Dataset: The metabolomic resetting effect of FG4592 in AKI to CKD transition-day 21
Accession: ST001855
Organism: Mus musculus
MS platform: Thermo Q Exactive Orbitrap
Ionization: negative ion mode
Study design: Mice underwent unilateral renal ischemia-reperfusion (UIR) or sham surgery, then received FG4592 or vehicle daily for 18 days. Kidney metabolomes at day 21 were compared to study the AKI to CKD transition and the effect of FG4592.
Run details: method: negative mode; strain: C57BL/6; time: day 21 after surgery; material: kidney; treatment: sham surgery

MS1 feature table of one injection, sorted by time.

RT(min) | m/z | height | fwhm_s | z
11.73 | 337.206 | 1.1e5 | 7 | -
11.73 | 406.227 | 8.4e4 | 4 | -
11.73 | 210.931 | 8.1e4 | 6 | -
11.73 | 383.212 | 7.6e4 | 5 | -
11.73 | 353.234 | 5.5e4 | 14 | -
11.73 | 167.045 | 5.3e4 | 69 | -
11.75 | 411.243 | 3.5e5 | 10 | 1
11.75 | 469.285 | 1.1e5 | 4 | -
11.75 | 214.859 | 1.0e5 | 6 | -
11.75 | 125.899 | 5.0e4 | 15 | -
11.75 | 400.999 | 3.9e4 | 11 | -
11.75 | 215.129 | 3.6e4 | 36 | -
11.76 | 272.884 | 4.6e5 | 8 | -
11.76 | 426.147 | 3.4e5 | 4 | -
11.76 | 365.201 | 1.7e5 | 5 | -
11.76 | 350.041 | 1.6e5 | 9 | -
11.76 | 473.039 | 1.3e5 | 14 | 1
11.76 | 147.065 | 1.1e5 | 9 | -
11.76 | 316.891 | 9.6e4 | 36 | -
11.76 | 408.243 | 8.3e4 | 7 | -
11.76 | 162.841 | 7.8e4 | 5 | -
11.76 | 227.165 | 7.0e4 | 9 | -
11.76 | 138.027 | 4.4e4 | 11 | -
11.76 | 168.066 | 3.7e4 | 16 | -
11.76 | 440.233 | 3.7e4 | 4 | -
11.76 | 83.024 | 3.5e4 | 23 | -
11.76 | 213.025 | 3.4e4 | 26 | -
11.76 | 267.161 | 3.0e4 | 6 | -
11.76 | 199.133 | 2.8e4 | 8 | -
11.78 | 293.177 | 3.5e5 | 10 | 1
11.78 | 192.911 | 2.8e5 | 12 | -
11.78 | 217.854 | 2.3e5 | 6 | -
11.78 | 196.902 | 2.2e5 | 15 | -
11.78 | 294.832 | 1.7e5 | 6 | -
11.78 | 612.264 | 1.4e5 | 4 | 2
11.78 | 273.884 | 1.1e5 | 7 | -
11.78 | 196.894 | 8.5e4 | 10 | -
11.78 | 164.839 | 7.1e4 | 5 | -
11.78 | 218.852 | 6.0e4 | 5 | -
11.78 | 351.219 | 5.8e4 | 12 | -
